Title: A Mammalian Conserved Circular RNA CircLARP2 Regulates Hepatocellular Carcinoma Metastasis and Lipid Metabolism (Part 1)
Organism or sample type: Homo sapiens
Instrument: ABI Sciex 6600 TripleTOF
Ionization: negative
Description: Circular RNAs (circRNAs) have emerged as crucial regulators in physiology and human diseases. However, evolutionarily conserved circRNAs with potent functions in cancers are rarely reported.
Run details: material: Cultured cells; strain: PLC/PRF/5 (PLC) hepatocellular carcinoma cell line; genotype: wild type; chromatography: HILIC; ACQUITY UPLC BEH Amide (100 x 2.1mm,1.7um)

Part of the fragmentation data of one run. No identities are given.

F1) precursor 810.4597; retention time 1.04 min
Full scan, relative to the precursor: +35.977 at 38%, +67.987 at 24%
peak_mz: [78.9180,253.2187,255.2261,281.2440,353.0405,353.0616,355.0525,714.4896,716.5230,758.5677]
rel: [2111,1055,1055,1055,3167,2111,1055,3167,10000,2111]

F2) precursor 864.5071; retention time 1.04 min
peak_mz: [78.9155,129.0527,281.2322,716.5117,768.5346,770.5576,771.5487,790.5075,790.5510,864.5116]
rel: [1892,1261,1261,3694,1892,10000,1892,1892,3154,2522]

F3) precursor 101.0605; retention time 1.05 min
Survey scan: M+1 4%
peak_mz: [99.9206]
rel: [10000]

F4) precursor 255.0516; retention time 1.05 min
peak_mz: [41.9998,59.0160,75.0070,78.9155,79.9562,80.9127,80.9203,89.0211,96.9595,176.8095]
rel: [7499,5000,2500,5000,2500,5000,5000,2500,10000,5000]

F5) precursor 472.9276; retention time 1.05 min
peak_mz: [80.9178,182.8257,236.1108,255.2261,255.2418,353.0432,354.0445,355.0367,371.0567,372.0724]
rel: [717,956,717,1194,1194,10000,717,956,4097,717]

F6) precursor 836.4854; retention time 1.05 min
peak_mz: [78.9168,80.9115,129.0495,253.2165,279.2188,281.2346,281.2511,353.0379,742.4810,742.5269]
rel: [889,444,444,889,444,444,444,1333,889,10000]

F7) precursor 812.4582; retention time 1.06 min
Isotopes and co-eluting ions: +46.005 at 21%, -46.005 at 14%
peak_mz: [78.9205,80.9203,253.2188,255.2307,281.2394,716.5157,717.5279,718.5257,738.5046,812.4659]
rel: [425,1583,1120,270,425,10000,1235,1506,425,1892]

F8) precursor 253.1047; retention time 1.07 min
peak_mz: [59.0161,78.9168,79.9588,80.9229,111.0078,127.1158,129.0527,157.1273,171.1091,171.8414]
rel: [4199,2800,2100,2800,2100,2100,3501,10000,2800,3501]

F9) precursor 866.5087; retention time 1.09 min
peak_mz: [78.9205,80.9178,139.0712,139.0861,281.2463,770.5731,771.5485,772.5637,772.5988,792.5314]
rel: [1578,2106,1053,526,1578,10000,1053,2632,1053,2632]

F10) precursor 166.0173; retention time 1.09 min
peak_mz: [61.9898,79.9587,80.9178,80.9671,91.0235,92.0317,93.0319,108.0257,121.0231,166.0211]
rel: [10000,3044,8262,609,609,609,609,1218,609,1826]

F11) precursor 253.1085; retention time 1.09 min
peak_mz: [78.9155,79.9562,80.9178,97.0619,115.0394,157.1219,171.0925]
rel: [5000,5000,10000,5000,5000,10000,5000]

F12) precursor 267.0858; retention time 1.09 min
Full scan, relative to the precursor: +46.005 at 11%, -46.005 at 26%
peak_mz: [61.9898,78.9193,80.9215,98.9621,115.0334,115.0440,119.0495,129.0558,171.1329,182.8275]
rel: [2428,3643,2428,3643,3643,4856,2428,10000,2428,3643]

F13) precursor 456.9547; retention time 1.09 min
peak_mz: [93.0360,129.0558,163.8934,351.9403,353.0457,354.0550,355.0445,356.0540,375.0271,377.0107]
rel: [174,116,116,116,10000,662,781,116,1294,174]

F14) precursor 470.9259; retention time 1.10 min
peak_mz: [78.9180,80.9203,165.8926,180.8286,182.8219,353.0431,354.0497,354.0629,375.0353,390.9952]
rel: [404,404,404,404,404,10000,1010,404,606,606]

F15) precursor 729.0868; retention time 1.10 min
peak_mz: [182.8237,267.2278,281.2416,281.2675,282.2581,293.2507,353.0404,375.0244,391.0007,561.9084]
rel: [506,506,506,506,506,506,10000,2024,506,506]

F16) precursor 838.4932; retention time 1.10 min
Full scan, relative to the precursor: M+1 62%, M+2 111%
peak_mz: [78.9168,80.9152,281.2557,353.0457,375.0326,729.0798,742.5268,744.5613,745.5432,838.4920]
rel: [718,718,718,1077,718,1077,2324,10000,1077,1436]

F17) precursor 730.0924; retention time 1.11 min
peak_mz: [241.2120,253.2210,255.2329,267.2279,281.2511,353.0458,354.0472,375.0300,376.0211,730.0934]
rel: [1186,1186,2994,3276,3616,5762,5367,1186,1186,10000]

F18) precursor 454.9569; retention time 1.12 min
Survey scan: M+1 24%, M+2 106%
peak_mz: [351.0342,353.0458,354.0498,375.0273]
rel: [127,10000,1045,1522]

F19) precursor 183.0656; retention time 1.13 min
peak_mz: [42.0007,51.0250,59.0160,78.9167,79.9612,80.9177,95.0129,101.0587,109.0152,139.0761]
rel: [381,254,635,10000,254,6538,254,926,381,3916]

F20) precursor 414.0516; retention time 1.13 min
peak_mz: [74.0220,78.9167,80.9139,129.0494,139.0761,165.8925,182.8256,336.3017,354.0496,376.0264]
rel: [1372,5488,10000,2744,4119,1372,1372,1372,2744,2744]

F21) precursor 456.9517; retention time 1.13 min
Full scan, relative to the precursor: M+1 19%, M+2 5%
peak_mz: [93.0346,353.0483,354.0470,355.0471,375.0298,377.0406]
rel: [209,10000,482,537,1526,113]

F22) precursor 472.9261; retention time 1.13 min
peak_mz: [78.9205,80.9165,115.0379,163.8987,353.0509,354.0470,355.0471,371.0620,375.0298,391.0062]
rel: [322,322,322,322,10000,729,1312,2026,537,430]

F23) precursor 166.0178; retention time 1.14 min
peak_mz: [45.9944,61.9887,79.9587,80.9165,80.9645,92.0276,93.0319,108.0242,121.0216,166.0174]
rel: [710,10000,6055,6797,474,1296,474,710,474,947]

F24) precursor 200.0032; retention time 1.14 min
peak_mz: [41.9962,61.9887,78.9192,79.9575,80.9203,93.0292,93.0387,118.0321,156.9951,200.0007]
rel: [2500,7500,5000,10000,7500,5000,7500,7500,10000,7500]

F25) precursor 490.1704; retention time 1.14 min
peak_mz: [78.9205,80.9152,129.0574,134.8892,160.8371,180.8229,182.8218,284.7352,353.0509,371.0620]
rel: [6787,10000,750,750,3000,1500,3750,2250,2250,1500]

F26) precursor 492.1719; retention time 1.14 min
peak_mz: [80.9127,160.8388,162.8301,162.8391,180.8248,182.8218,353.0404,375.0270,376.0291,474.9557]
rel: [7290,2917,2917,5835,2917,10000,4375,5835,4375,4375]

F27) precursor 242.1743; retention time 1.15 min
peak_mz: [41.9989,61.9875,78.9155,80.9177,124.0060,140.9899,162.0546,181.1555,184.8183,225.1495]
rel: [6001,3999,6001,10000,3999,3999,3999,3999,6001,7998]

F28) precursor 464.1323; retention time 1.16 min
peak_mz: [45.9934,59.0117,61.9864,78.9180,80.9152,129.0526,160.8405,162.8354,162.8498,375.0269]
rel: [818,818,818,1637,10000,818,818,4795,3274,1637]

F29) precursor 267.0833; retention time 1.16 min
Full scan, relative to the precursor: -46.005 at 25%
peak_mz: [61.9908,78.9180,79.9587,80.9126,115.0409,129.0589,137.0190,171.1015,171.1346,185.1527]
rel: [1750,3374,1312,2375,9814,10000,1750,2312,2188,2188]

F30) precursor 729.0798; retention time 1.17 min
peak_mz: [115.0379,253.2140,281.2485,282.2462,351.9401,353.0481,354.0336,354.0574,375.0323,729.0718]
rel: [219,292,709,292,219,10000,219,604,1052,5752]

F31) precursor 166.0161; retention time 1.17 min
peak_mz: [45.9935,61.9887,79.9575,80.9178,80.9608,91.0209,92.0250,108.0258,121.0294,166.0140]
rel: [643,10000,7734,8096,255,255,1515,255,509,764]

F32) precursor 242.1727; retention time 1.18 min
peak_mz: [41.9980,78.9168,80.9203,96.9596,138.8725,140.9851,181.1596,182.8220,199.0760,225.1498]
rel: [6040,7925,7925,3962,3962,3962,10000,3962,3962,6040]

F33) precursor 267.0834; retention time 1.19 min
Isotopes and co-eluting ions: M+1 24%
peak_mz: [59.0161,61.9876,78.9181,80.9140,80.9216,98.9510,98.9650,115.0350,129.0591,166.0212]
rel: [1901,1901,1901,1901,1901,1901,1901,10000,5928,1901]

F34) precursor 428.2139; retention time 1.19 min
peak_mz: [59.0139,61.9843,78.9156,80.9166,100.9331,115.0410,116.9281,129.0575,353.0486,390.9900]
rel: [5000,5000,5000,5000,2500,2500,2500,7500,10000,5000]

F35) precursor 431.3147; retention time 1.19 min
peak_mz: [59.0161,59.0204,61.9876,78.9156,129.0559,158.8422,165.8945,221.1512,236.1023,431.3107]
rel: [2213,2213,553,2766,2213,1107,1660,1107,1107,10000]

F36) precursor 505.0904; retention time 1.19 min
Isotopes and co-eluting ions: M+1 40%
peak_mz: [59.0128,78.9206,80.9166,129.0543,281.2395,353.0486,354.0447,375.0274,376.0322,431.2990]
rel: [128,255,128,255,255,5903,255,10000,638,255]

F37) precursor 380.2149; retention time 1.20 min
peak_mz: [61.9854,78.9193,80.9166,96.9596,115.0441,119.9482,129.0528,279.0852,319.2741,363.2465]
rel: [2456,7192,10000,2456,2456,2456,3684,2456,2456,4912]

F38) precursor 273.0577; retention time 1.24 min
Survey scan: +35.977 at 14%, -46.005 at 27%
peak_mz: [41.9971,59.0128,66.0331,74.0281,78.9193,79.9600,96.9623,110.0210,177.0937,273.0592]
rel: [2693,1077,1077,1077,2693,1077,10000,1615,1615,5156]

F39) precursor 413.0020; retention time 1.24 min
peak_mz: [78.9180,80.9140,115.0410,165.8962,335.2976,353.0511,355.0393,355.0499,375.0218,377.0244]
rel: [5708,784,784,1045,784,7202,1045,1306,10000,1829]

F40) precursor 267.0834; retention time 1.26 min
peak_mz: [61.9877,78.9181,80.9141,96.9569,98.9595,115.0396,119.0482,129.0528,137.0210,151.0387]
rel: [833,833,833,833,833,9248,833,10000,833,1111]

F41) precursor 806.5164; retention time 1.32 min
peak_mz: [61.9888,129.0512,255.2219,255.2376,267.2236,719.4645,731.5568,732.5452,745.5481,756.5653]
rel: [3894,1895,737,737,737,1473,1158,10000,1158,3999]

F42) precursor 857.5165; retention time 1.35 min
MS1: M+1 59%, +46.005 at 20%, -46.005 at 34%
peak_mz: [61.9898,96.9651,111.0167,129.0543,417.2477,553.2687,685.5272,783.5660,783.6093,857.5110]
rel: [614,614,614,1228,614,614,614,921,1228,10000]

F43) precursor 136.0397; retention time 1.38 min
peak_mz: [61.9887,65.0185,65.9977,79.9538,80.9596,92.0520,93.0307,95.9577,100.9303,109.9445]
rel: [4182,1909,1273,1909,1909,1273,2546,1273,2546,10000]

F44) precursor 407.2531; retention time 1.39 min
peak_mz: [41.9990,59.0150,61.9854,78.9581,110.9872,129.0528,167.0095,239.2369,375.2371,407.2513]
rel: [532,532,532,2852,7036,1331,10000,4563,1064,8706]

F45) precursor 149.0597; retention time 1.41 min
peak_mz: [41.9990,59.0161,61.9876,63.9916,76.9655,79.9601,92.0277,93.0293,121.0325,132.0356]
rel: [2485,3728,2485,2485,1243,1243,10000,1243,4971,2485]

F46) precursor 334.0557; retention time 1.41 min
peak_mz: [61.9876,74.0052,74.0125,75.0095,80.9621,111.0212,115.0396,166.1027]
rel: [3333,10000,6665,3333,3333,6665,3333,6665]

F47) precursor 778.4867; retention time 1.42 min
peak_mz: [61.9865,78.9168,80.9140,281.2418,303.2166,634.4114,704.5267,728.5113,728.5530,728.5909]
rel: [1750,6999,1750,3500,3500,3500,10000,3500,9501,3500]

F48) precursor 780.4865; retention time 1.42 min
peak_mz: [61.9898,80.9178,303.2361,704.5117,728.5720,730.5342,730.5532,730.5988,778.5591,780.4932]
rel: [2744,5488,4119,2744,4119,10000,7256,5488,4119,5488]

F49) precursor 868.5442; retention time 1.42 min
peak_mz: [61.9920,111.0182,730.5380,730.5759,772.5720,780.4618,780.5521,794.5665,816.5524,868.5366]
rel: [2676,4458,1783,1783,1783,1783,3567,10000,2676,3567]

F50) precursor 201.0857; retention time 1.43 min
peak_mz: [41.9980,43.0186,59.0118,61.9843,61.9887,73.0317,79.9600,92.0520,95.0240,108.0462]
rel: [1414,1414,1414,1414,1414,1414,2122,1414,10000,3535]

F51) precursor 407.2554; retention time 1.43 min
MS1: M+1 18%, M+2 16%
peak_mz: [59.0161,61.9898,74.0076,78.9618,110.9871,129.0543,167.0112,239.2390,375.2206,407.2510]
rel: [1858,1239,620,2478,10000,3098,9556,3318,1239,6284]

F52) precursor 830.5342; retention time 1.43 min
peak_mz: [61.9920,110.9856,111.0226,129.0591,281.2489,748.4893,748.5162,756.5878,770.5502,830.5325]
rel: [1555,778,778,1555,1555,1555,2333,10000,1555,3110]

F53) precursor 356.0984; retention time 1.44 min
peak_mz: [59.0139,81.9500,81.9589,82.9605,93.0360,94.0376,107.0378,134.0485,196.0384,274.0935]
rel: [808,136,204,204,273,136,136,10000,204,204]

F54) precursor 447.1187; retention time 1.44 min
peak_mz: [78.9193,80.9165,129.0511,129.0575,134.0469,149.0643,169.1005,353.0380,353.0617,356.0436]
rel: [2373,4746,2373,2373,10000,2373,2373,2373,2373,2373]

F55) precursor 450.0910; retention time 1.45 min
peak_mz: [61.9887,117.9574,169.0950,199.0145,243.0093,255.1050,287.1399,375.0273,376.0239,391.0009]
rel: [4795,2856,3572,2142,2142,2142,10000,2856,2142,2856]

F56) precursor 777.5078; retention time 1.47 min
peak_mz: [61.9898,129.0591,253.2211,327.2292,329.2327,353.0512,702.5291,703.5275,717.4979,728.5417]
rel: [2369,2369,1555,1555,1555,1555,1555,10000,1555,2369]

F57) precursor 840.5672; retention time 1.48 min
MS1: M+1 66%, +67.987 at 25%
peak_mz: [80.9165,141.0185,303.2386,703.5461,744.5619,766.5302,777.5519,777.5754,790.5158,790.5593]
rel: [789,789,1203,1203,4172,10000,1578,1203,1578,1203]

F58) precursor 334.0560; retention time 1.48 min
peak_mz: [61.9887,74.0064,75.0082,79.9575,80.9128,115.0425,116.0560,129.0527,134.0502,166.0991]
rel: [3962,10000,2075,2075,2075,6040,2075,2075,3962,3962]

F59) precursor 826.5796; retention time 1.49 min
peak_mz: [129.0543,303.2313,407.2567,730.5570,744.5312,752.5467,752.6006,753.5184,776.5491,826.5891]
rel: [986,986,986,986,1503,10000,986,986,2488,1503]

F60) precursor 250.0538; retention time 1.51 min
peak_mz: [45.9964,59.0139,61.9865,80.9153,80.9304,116.9873,121.0263,132.0146,138.0541,150.0524]
rel: [5000,5000,10000,5000,5000,5000,10000,10000,5000,10000]

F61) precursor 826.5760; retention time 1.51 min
peak_mz: [255.2284,327.2165,730.5493,744.5579,752.5081,752.5505,752.5967,766.5262,774.5416,776.5530]
rel: [1061,1061,2122,2122,3181,10000,2122,1061,2122,3181]

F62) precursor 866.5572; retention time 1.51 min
peak_mz: [303.2239,752.5466,770.5463,770.5775,772.5759,772.5993,792.5398,816.5564,826.4274,866.5541]
rel: [1107,3479,1107,1660,1107,1107,10000,1107,1660,2766]

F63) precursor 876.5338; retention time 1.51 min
peak_mz: [61.9887,115.0365,116.9296,792.5042,792.5556,802.5157,802.5595,803.5670,866.5086,866.5872]
rel: [864,864,4321,1729,2593,1729,10000,1729,1729,1729]

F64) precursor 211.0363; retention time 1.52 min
peak_mz: [45.9916,59.0107,59.0182,61.9920,67.0061,108.0462,122.0564,123.0333,129.0543,153.0310]
rel: [2693,2693,2693,2693,2693,4038,4038,5386,10000,5386]

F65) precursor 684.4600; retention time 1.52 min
peak_mz: [134.0453,253.2143,281.2488,296.0826,353.0406,356.0489,634.3937]
rel: [10000,446,446,892,1338,2229,446]

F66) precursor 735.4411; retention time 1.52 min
peak_mz: [115.0380,227.1996,620.3757,657.4518,658.4465,658.4790,661.4282,685.5124,685.5381,735.4416]
rel: [2000,2000,3999,10000,3999,3999,2000,7998,6001,3999]

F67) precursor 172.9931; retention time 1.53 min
peak_mz: [76.9692,79.9601,98.9538,108.0229,109.0285,115.0456,116.0485,136.9337,143.0616,154.9421]
rel: [2876,10000,1438,2876,1438,1438,2876,2876,2876,1438]

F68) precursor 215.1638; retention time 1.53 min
peak_mz: [59.0139,61.9876,63.9601,71.0520,79.9500,85.0675,96.9596,116.9311,135.0428,169.1554]
rel: [6665,6665,3333,3333,3333,3333,10000,6665,3333,6665]

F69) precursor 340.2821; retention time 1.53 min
peak_mz: [41.9962,59.0139,61.9865,74.0233,94.9802,115.0411,116.9311,129.0560,130.0603,134.0437]
rel: [5000,10000,5000,10000,5000,5000,5000,10000,5000,5000]

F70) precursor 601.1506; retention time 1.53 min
peak_mz: [59.0139,134.0502,146.9651,296.0755,353.0434,356.0410,375.0193,557.1858,601.1555]
rel: [595,10000,595,1190,595,1190,1190,595,2379]

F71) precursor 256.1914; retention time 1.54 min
peak_mz: [59.0107,61.9909,78.9143,79.9525,96.9624,109.0182,170.9934,180.0228,195.1758,239.1738]
rel: [2000,10000,2000,2000,3999,2000,2000,2000,3999,6001]

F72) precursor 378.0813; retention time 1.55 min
peak_mz: [59.0161,61.9887,78.9156,78.9243,80.9166,80.9633,115.0380,129.0591,134.0502,334.0588]
rel: [536,536,536,536,9312,536,536,536,10000,1073]

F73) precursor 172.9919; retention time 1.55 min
peak_mz: [57.0339,61.9909,79.9588,93.0333,108.0184,109.0285,116.0500,136.9370,154.9491,172.9890]
rel: [600,600,10000,1686,914,914,914,3401,1515,3457]

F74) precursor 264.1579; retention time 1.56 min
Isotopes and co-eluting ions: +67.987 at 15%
peak_mz: [41.9980,61.9865,79.9600,93.0320,96.0045,96.9568,111.0108,111.0197,178.0487,204.0050]
rel: [2620,10000,7617,2620,2620,5000,2620,5000,10000,5000]

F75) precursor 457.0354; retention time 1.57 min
peak_mz: [59.0139,59.0204,61.0289,61.9821,119.9466,353.0459,354.0473,355.0421,375.0301,376.0239]
rel: [405,212,212,212,405,4238,1965,616,10000,809]

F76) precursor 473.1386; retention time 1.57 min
peak_mz: [59.0117,115.0425,129.0591,134.0485,322.0695,353.0486,354.0552,375.0301,390.9982,473.1328]
rel: [2013,2013,2013,10000,3333,9561,2642,4026,2642,2642]

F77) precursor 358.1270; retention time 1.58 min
peak_mz: [59.0139,61.9887,79.9600,107.0421,134.0468,135.0492,136.0488,241.0745,242.0726,280.2669]
rel: [2377,2622,259,259,10000,1626,345,431,345,554]

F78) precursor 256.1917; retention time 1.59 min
peak_mz: [61.9876,107.0378,108.0476,121.0479,122.0626,138.0556,150.0558,166.0863]
rel: [2000,3999,3999,3999,10000,3999,3999,2000]

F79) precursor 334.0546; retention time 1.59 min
peak_mz: [61.9853,74.0051,75.0057,115.0319,166.0953]
rel: [10000,10000,10000,10000,10000]

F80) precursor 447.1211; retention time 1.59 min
peak_mz: [80.9127,129.0479,134.0485,157.0708,157.0867,169.0950,174.0495,287.1326,447.1234]
rel: [1173,1173,2346,2346,1173,2346,1173,2346,10000]

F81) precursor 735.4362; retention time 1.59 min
peak_mz: [134.0419,158.0250,287.1326,296.0704,576.4099,620.3753,657.4226,657.4442,661.5181,735.4374]
rel: [6665,3333,3333,3333,3333,6665,6665,10000,6665,6665]

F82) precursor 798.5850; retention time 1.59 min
peak_mz: [309.2604,620.3368,657.4334,657.4478,685.5046,685.5525,716.5079,735.5212,746.5718,798.5754]
rel: [5000,5000,5000,5000,5000,5000,5000,5000,5000,10000]

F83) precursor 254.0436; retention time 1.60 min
peak_mz: [59.0117,61.9876,79.9588,115.0350,153.0397,181.1557,208.0488,209.0634,225.1582,236.0655]
rel: [3333,10000,3333,3333,3333,6665,3333,6665,6665,10000]

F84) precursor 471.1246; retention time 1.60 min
peak_mz: [61.9920,115.0365,134.0469,171.0558,192.0513,236.0699,309.0703,353.0406,375.0246,375.0327]
rel: [3076,1538,1538,1538,4614,1538,1538,10000,6152,3076]

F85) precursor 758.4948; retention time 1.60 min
peak_mz: [146.9668,255.2329,281.2488,283.2601,375.0355,536.4922,685.5234,698.5457,698.5792,758.4866]
rel: [2246,1497,7485,1497,1497,1497,2246,10000,2246,7006]

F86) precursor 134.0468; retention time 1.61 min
peak_mz: [41.0149,64.0061,65.0196,66.0137,68.0232,92.0277,106.0284,107.0407,117.0223,134.0485]
rel: [345,345,1727,691,345,4604,691,10000,691,4243]

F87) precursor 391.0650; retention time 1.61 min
peak_mz: [59.0117,61.9843,74.0064,74.0124,119.9466,129.0511,171.0558,192.0494,271.0614,327.0360]
rel: [1680,1680,5041,1680,1680,3360,1680,10000,5041,3360]

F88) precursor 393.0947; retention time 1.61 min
peak_mz: [59.0139,115.0365,129.0575,134.0469,241.0724,255.0780,271.0753,283.0804,283.0993,391.0037]
rel: [6001,6001,4002,4002,10000,4002,4002,8004,4002,8004]

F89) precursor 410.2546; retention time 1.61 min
peak_mz: [59.0139,60.0155,61.9865,74.0269,119.9420,182.0495,336.2169,353.0406,367.1344,375.0219]
rel: [724,362,362,362,362,1448,4604,5259,724,10000]

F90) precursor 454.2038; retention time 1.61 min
peak_mz: [87.0396,93.0306,113.0617,134.0485,157.0867,157.1220,353.0485,354.0525,375.0300,391.0009]
rel: [575,575,575,8354,2301,10000,9014,1726,2301,1151]

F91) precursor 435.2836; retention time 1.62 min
peak_mz: [78.9168,78.9593,110.9871,116.9342,134.0453,167.0094,267.2693,375.0301,376.0267,435.2797]
rel: [437,873,1092,437,656,1436,656,10000,2949,3650]

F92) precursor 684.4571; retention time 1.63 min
peak_mz: [187.0064,249.1790,253.2143,255.2285,281.2324,375.0301,376.0294,435.2827,602.4377,684.4496]
rel: [765,765,765,765,765,2295,765,1530,765,10000]

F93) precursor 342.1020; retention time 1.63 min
peak_mz: [44.9974,59.0096,74.0221,80.9165,115.0380,116.9250,134.0502,143.0582,146.0823,149.0163]
rel: [6001,2000,2000,2000,2000,2000,10000,2000,2000,2000]

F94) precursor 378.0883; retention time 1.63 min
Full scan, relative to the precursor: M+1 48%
peak_mz: [59.0128,61.9887,78.9156,80.9153,129.0479,134.0453,146.0603,183.0786,221.1554,236.1088]
rel: [672,336,336,5234,336,10000,336,336,336,336]

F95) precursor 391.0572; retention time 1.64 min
peak_mz: [59.0139,61.9876,74.0076,96.9568,129.0527,134.0534,192.0514,241.0746,243.0772,271.0777]
rel: [2500,2500,5000,2500,5000,7498,10000,7498,5000,10000]

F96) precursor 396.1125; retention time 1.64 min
peak_mz: [61.9887,61.9953,78.9181,119.9405,129.0495,134.0469,156.0336,390.9926]
rel: [7500,5000,2500,2500,2500,7500,2500,10000]

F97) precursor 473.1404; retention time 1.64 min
peak_mz: [59.0150,92.9236,115.0350,134.0453,281.2465,322.0745,353.0486,375.0165,391.0010,391.0204]
rel: [3999,2000,2000,10000,3999,10000,7998,7998,6001,3999]

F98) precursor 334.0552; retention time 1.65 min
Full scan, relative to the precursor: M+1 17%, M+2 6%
peak_mz: [61.9853,74.0076,74.0148,75.0094,115.0425,134.0452,193.0476]
rel: [583,3723,1166,1166,1166,10000,583]

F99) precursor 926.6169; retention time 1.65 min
peak_mz: [59.0128,93.0333,98.0209,129.0574,134.0468,141.0184,296.0776,356.0540,796.5714,926.6185]
rel: [293,293,293,293,10000,3564,587,587,587,881]

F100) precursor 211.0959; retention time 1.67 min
peak_mz: [45.9925,59.0128,65.9988,67.0095,107.0363,108.0447,121.0324,122.0610,129.0574,153.0292]
rel: [5337,3560,3560,3560,10000,8896,5337,8896,7119,8896]

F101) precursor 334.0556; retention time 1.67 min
peak_mz: [61.9909,74.0112,134.0452,166.0899,181.1613,181.1689,196.0069,225.1496,225.1581,242.1709]
rel: [2500,10000,5000,2500,5000,2500,2500,5000,5000,2500]

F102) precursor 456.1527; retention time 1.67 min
peak_mz: [78.9205,83.0488,115.0410,119.9435,127.0397,134.0436,134.0533,159.0653,353.0563,375.0326]
rel: [981,1963,981,981,2944,2944,981,4907,1963,10000]

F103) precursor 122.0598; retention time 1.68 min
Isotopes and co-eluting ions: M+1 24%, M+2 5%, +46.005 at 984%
peak_mz: [61.9909,81.9537,93.0346,94.0416]
rel: [10000,6665,6665,3333]

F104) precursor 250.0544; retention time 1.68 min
peak_mz: [59.0150,92.0236,107.0363,108.0432,117.9940,121.0510,122.0626,134.0468,150.0558,178.0486]
rel: [2642,2642,5284,2642,2642,2642,5284,3964,10000,3964]

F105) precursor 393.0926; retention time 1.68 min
peak_mz: [59.0171,74.0051,80.9190,134.0501,192.0473,241.0658,255.0914,271.0798,281.2463,283.0850]
rel: [5000,2500,2500,10000,7503,7503,5000,5000,5000,10000]

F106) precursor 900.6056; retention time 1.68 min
peak_mz: [59.0150,111.0166,115.0410,116.9250,129.0542,141.0167,192.0435,770.5576,826.6168,900.6053]
rel: [1010,1010,8511,1010,1010,10000,2019,3030,2019,2019]

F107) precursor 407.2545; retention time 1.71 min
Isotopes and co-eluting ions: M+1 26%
peak_mz: [59.0139,78.9605,110.9841,129.0558,136.9977,167.0129,181.1613,239.2345,375.2285,407.2565]
rel: [650,4026,5552,314,314,10000,314,5728,392,7837]

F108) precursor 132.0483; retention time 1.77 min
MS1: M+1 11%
peak_mz: [41.9971,104.0512]
rel: [5000,10000]

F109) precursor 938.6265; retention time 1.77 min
peak_mz: [94.9281,119.9389,129.0511,141.0134,168.0642,178.0411,179.0268,180.0114,180.0284,744.5309]
rel: [5000,2500,2500,2500,2500,2500,7499,7499,5000,10000]

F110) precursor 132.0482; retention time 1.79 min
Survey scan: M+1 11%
peak_mz: [44.9964,63.9410,99.9248]
rel: [10000,10000,10000]

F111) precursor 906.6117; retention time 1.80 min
peak_mz: [61.9865,92.9290,115.0410,116.9736,121.0309,146.9650,770.5421,771.6074,832.5623,832.5947]
rel: [2546,2546,2546,2546,3819,10000,6365,3819,3819,3819]

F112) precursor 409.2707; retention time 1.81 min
peak_mz: [59.0149,61.9853,78.9604,110.9840,112.9870,129.0526,132.0484,167.0111,241.0744,377.2371]
rel: [1567,1045,4478,10000,1045,1045,1045,2090,1567,4554]

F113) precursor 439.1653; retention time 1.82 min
peak_mz: [61.9909,129.0574,174.0513,255.1766,267.1657,287.1373,289.0573,354.0470,355.0471,376.0318]
rel: [2424,606,606,606,606,606,606,10000,3030,1818]

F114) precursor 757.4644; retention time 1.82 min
peak_mz: [59.0117,253.2097,267.2208,267.2300,268.2440,281.2486,282.2510,295.2706,355.0524,757.4687]
rel: [2546,2546,2546,2546,2546,10000,5091,2546,2546,6363]

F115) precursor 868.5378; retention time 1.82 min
peak_mz: [61.9887,108.9008,281.2392,419.2618,695.4662,723.4904,757.4223,757.5731,794.5460,795.5642]
rel: [765,1147,765,765,765,765,765,1913,10000,1530]

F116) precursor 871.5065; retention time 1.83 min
peak_mz: [61.9875,141.0200,789.5198,794.5500,794.5737,794.6054,797.5947,798.5951,868.5483,868.5897]
rel: [3207,2139,3207,4277,6489,6185,10000,3207,3207,3207]

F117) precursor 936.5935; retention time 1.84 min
peak_mz: [61.9909,92.9263,116.9265,121.9447,179.0343,180.0190,742.5309,800.5345,821.5226,936.5946]
rel: [2592,1296,1296,1296,3890,3890,2592,2592,3890,10000]

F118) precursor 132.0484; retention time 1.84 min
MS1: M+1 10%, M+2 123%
peak_mz: [59.0128,60.9740,75.0179]
rel: [10000,5000,5000]
